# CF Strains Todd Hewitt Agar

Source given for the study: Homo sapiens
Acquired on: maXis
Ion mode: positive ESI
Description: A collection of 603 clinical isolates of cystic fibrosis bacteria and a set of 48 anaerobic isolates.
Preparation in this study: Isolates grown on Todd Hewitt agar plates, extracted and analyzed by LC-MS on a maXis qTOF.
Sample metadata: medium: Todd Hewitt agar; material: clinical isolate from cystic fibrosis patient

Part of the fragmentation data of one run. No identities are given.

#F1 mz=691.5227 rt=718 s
136.8764(0.09) / 158.9771(0.08) / 159.1275(0.07) / 176.0588(0.07) / 195.0157(0.12) / 232.8967(0.13) / 242.2789(0.10) / 261.0721(0.07) /
270.8922(0.08) / 272.0222(0.10) / 282.2846(0.08) / 300.0405(0.08) / 341.2814(0.08) / 355.9570(0.09) / 424.0746(0.08) / 435.3142(0.08) /
604.4836(0.09) / 606.5147(0.08) / 645.4661(0.08) / 650.4810(0.11) / 689.4395(0.11) / 691.5250(1.00)

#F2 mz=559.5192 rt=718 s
110.0285(0.08) / 135.0001(0.10) / 148.9755(0.11) / 158.9595(0.10) / 163.0611(0.09) / 176.0588(0.08) / 218.9236(0.11) / 237.1451(0.11) /
268.8217(0.11) / 289.1090(0.09) / 362.1914(0.09) / 390.2539(0.11) / 393.2995(0.11) / 415.2375(0.09) / 431.0214(0.10) / 470.7161(0.07) /
486.3976(0.10) / 503.2943(0.09) / 511.6868(0.07) / 515.3193(0.15) / 515.3763(0.08) / 559.5168(1.00)

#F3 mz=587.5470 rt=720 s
160.0284(0.06) / 176.0627(0.08) / 244.9681(0.08) / 256.9152(0.09) / 314.1016(0.09) / 337.9608(0.07) / 341.1919(0.09) / 342.1436(0.06) /
344.3903(0.07) / 347.1998(0.08) / 362.1786(0.07) / 418.2502(0.09) / 427.2515(0.08) / 433.0981(0.08) / 450.9903(0.08) / 454.9844(0.08) /
474.3131(0.07) / 475.3122(0.11) / 530.3654(0.08) / 539.5478(0.06) / 585.5281(0.07) / 587.5488(1.00)

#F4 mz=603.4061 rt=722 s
90.9750(0.20) / 124.1078(0.17) / 135.0039(0.17) / 156.9822(0.23) / 162.0488(0.16) / 174.0535(0.16) / 176.0600(0.17) / 193.0484(0.21) /
198.0214(0.17) / 242.2822(0.18) / 270.9714(0.18) / 316.9932(0.21) / 457.2889(0.17) / 467.1944(0.20) / 515.3326(0.18) / 532.9898(0.17) /
563.2877(0.21) / 600.4126(0.16) / 601.4067(0.25) / 601.4684(0.19) / 601.5324(0.25) / 603.4042(1.00)

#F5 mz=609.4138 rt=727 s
87.0442(0.11) / 135.0030(0.08) / 186.1210(0.10) / 216.9182(0.09) / 218.9196(0.09) / 233.0291(0.10) / 270.9800(0.11) / 330.9837(0.10) /
338.0190(0.10) / 355.0632(0.08) / 417.2512(0.10) / 439.0132(0.08) / 462.3409(0.07) / 469.0031(0.07) / 479.2445(0.10) / 511.2931(0.07) /
533.3131(0.07) / 550.9759(0.08) / 553.5173(0.08) / 564.1757(0.07) / 606.3931(0.11) / 609.4130(1.00)

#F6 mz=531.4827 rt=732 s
119.0817(0.15) / 135.0028(0.18) / 158.9664(0.23) / 176.0655(0.19) / 194.0249(0.11) / 222.9797(0.16) / 226.9429(0.12) / 239.1380(0.11) /
269.1139(0.13) / 284.8375(0.11) / 314.8593(0.11) / 339.0725(0.11) / 346.9848(0.14) / 357.1415(0.12) / 402.3019(0.13) / 451.0533(0.14) /
460.0143(0.11) / 466.0802(0.11) / 466.3506(0.12) / 529.3358(0.12) / 529.4209(0.14) / 531.4841(1.00)

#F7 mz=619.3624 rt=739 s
90.9767(0.13) / 118.8429(0.14) / 127.1065(0.15) / 135.0015(0.15) / 162.0476(0.15) / 162.9939(0.17) / 176.0652(0.24) / 223.1276(0.12) /
227.9551(0.15) / 256.9143(0.14) / 311.2953(0.13) / 313.1781(0.14) / 341.3008(0.25) / 343.8765(0.15) / 354.6503(0.12) / 525.8548(0.16) /
531.2891(0.15) / 594.4061(0.13) / 597.0117(0.18) / 614.1974(0.13) / 616.5849(0.33) / 619.3653(1.00)

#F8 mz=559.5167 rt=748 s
87.0205(0.10) / 90.9774(0.14) / 135.0012(0.24) / 158.9395(0.11) / 158.9643(0.10) / 161.0214(0.09) / 176.0665(0.19) / 216.0592(0.13) /
216.9254(0.13) / 218.9412(0.10) / 226.9497(0.14) / 240.2378(0.09) / 245.0998(0.10) / 256.9130(0.10) / 358.0303(0.12) / 420.0883(0.10) /
425.1313(0.14) / 470.4616(0.10) / 495.7234(0.10) / 515.3250(0.22) / 557.4906(0.12) / 559.5206(1.00)

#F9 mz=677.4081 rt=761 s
135.0021(0.13) / 153.0501(0.10) / 243.1210(0.12) / 270.9759(0.11) / 277.2534(0.10) / 286.8518(0.13) / 298.9221(0.11) / 316.8426(0.10) /
325.2655(0.13) / 339.2861(0.11) / 411.9905(0.11) / 440.1486(0.11) / 497.2644(0.10) / 536.4954(0.19) / 536.5981(0.10) / 538.3843(0.12) /
583.9053(0.10) / 616.0403(0.10) / 629.6191(0.10) / 631.2963(0.11) / 663.4531(0.13) / 677.4080(1.00)

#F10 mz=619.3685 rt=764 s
101.0706(0.15) / 140.0789(0.16) / 140.9767(0.18) / 164.0450(0.17) / 169.0734(0.16) / 175.0299(0.20) / 178.0665(0.16) / 255.2269(0.16) /
314.0323(0.16) / 315.1960(0.16) / 336.3377(0.17) / 347.6532(0.22) / 409.4044(0.19) / 413.2710(0.17) / 465.3572(0.16) / 519.4550(0.15) /
532.5125(0.18) / 537.4285(0.16) / 611.1166(0.17) / 616.6145(0.16) / 617.4203(0.22) / 619.3730(1.00)

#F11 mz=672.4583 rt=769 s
88.0457(0.12) / 157.1223(0.15) / 175.9382(0.11) / 203.1250(0.12) / 206.1394(0.13) / 222.1365(0.13) / 251.2389(0.13) / 261.1599(0.15) /
264.1821(0.14) / 288.1747(0.14) / 291.2301(0.12) / 334.1917(0.15) / 408.6986(0.10) / 533.4971(0.11) / 537.0662(0.11) / 537.3980(1.00) /
538.3964(0.59) / 539.4015(0.24) / 669.4461(0.25) / 669.5991(0.10) / 669.6441(0.15) / 669.9226(0.29)

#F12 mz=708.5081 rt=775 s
96.9205(0.14) / 164.0061(0.14) / 227.8298(0.15) / 440.2014(0.15) / 487.3254(0.18) / 495.2613(0.43) / 496.2766(0.14) / 525.3597(0.14) /
551.3229(1.00) / 551.4014(0.14) / 551.4523(0.14) / 552.3297(0.35) / 605.9111(0.14) / 607.3917(0.81) / 607.4627(0.17) / 608.3906(0.84) /
609.3890(0.16) / 632.6986(0.14) / 663.4594(0.28) / 664.4566(0.31) / 671.4630(0.15) / 706.4993(0.24)

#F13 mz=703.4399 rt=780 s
96.0220(0.14) / 133.0805(0.14) / 135.0023(0.17) / 151.1048(0.15) / 162.0483(0.11) / 163.1485(0.13) / 226.9368(0.11) / 244.1555(0.13) /
287.6817(0.16) / 293.2789(0.14) / 326.2768(0.13) / 439.2030(0.22) / 495.2557(0.20) / 551.3162(0.43) / 607.3986(0.21) / 608.3917(0.13) /
633.4758(0.11) / 660.9666(0.11) / 663.4406(0.15) / 663.4810(0.17) / 701.4045(1.00) / 701.5101(0.11)

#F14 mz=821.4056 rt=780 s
112.1099(0.07) / 133.1035(0.05) / 157.1163(0.05) / 158.0921(0.14) / 158.1171(0.08) / 158.1392(0.06) / 163.1180(0.08) / 200.1216(0.07) /
203.1364(0.05) / 424.2590(0.06) / 555.0500(0.06) / 659.8937(0.06) / 684.5452(0.05) / 685.4321(1.00) / 685.5808(0.07) / 686.4334(0.56) /
686.5639(0.06) / 687.4372(0.14) / 688.4381(0.07) / 692.3275(0.06) / 708.4630(0.05) / 785.5084(0.06)

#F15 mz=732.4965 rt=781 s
117.0875(0.06) / 175.1301(0.05) / 206.1340(0.08) / 259.9149(0.05) / 415.8623(0.05) / 461.7968(0.05) / 493.3544(0.05) / 551.0582(0.07) /
551.3134(0.08) / 561.0571(0.06) / 566.9207(0.06) / 591.5352(0.07) / 607.3895(0.09) / 612.4297(0.06) / 663.4519(0.12) / 685.4202(0.06) /
686.4323(0.11) / 687.4385(1.00) / 688.4382(0.52) / 688.5661(0.10) / 689.4415(0.16) / 698.4670(0.05)

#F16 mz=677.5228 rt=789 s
95.0840(0.17) / 200.9512(0.21) / 226.9466(0.08) / 270.9769(0.18) / 324.9467(0.08) / 325.2725(0.19) / 327.3062(0.08) / 493.1755(0.09) /
495.2693(0.16) / 496.2722(0.17) / 535.4953(0.09) / 536.5043(1.00) / 536.5706(0.11) / 537.5063(0.68) / 538.5193(0.17) / 551.3257(0.92) /
552.3268(0.20) / 607.3893(0.86) / 607.4606(0.11) / 608.3900(0.16) / 663.4502(0.46) / 664.4547(0.35)
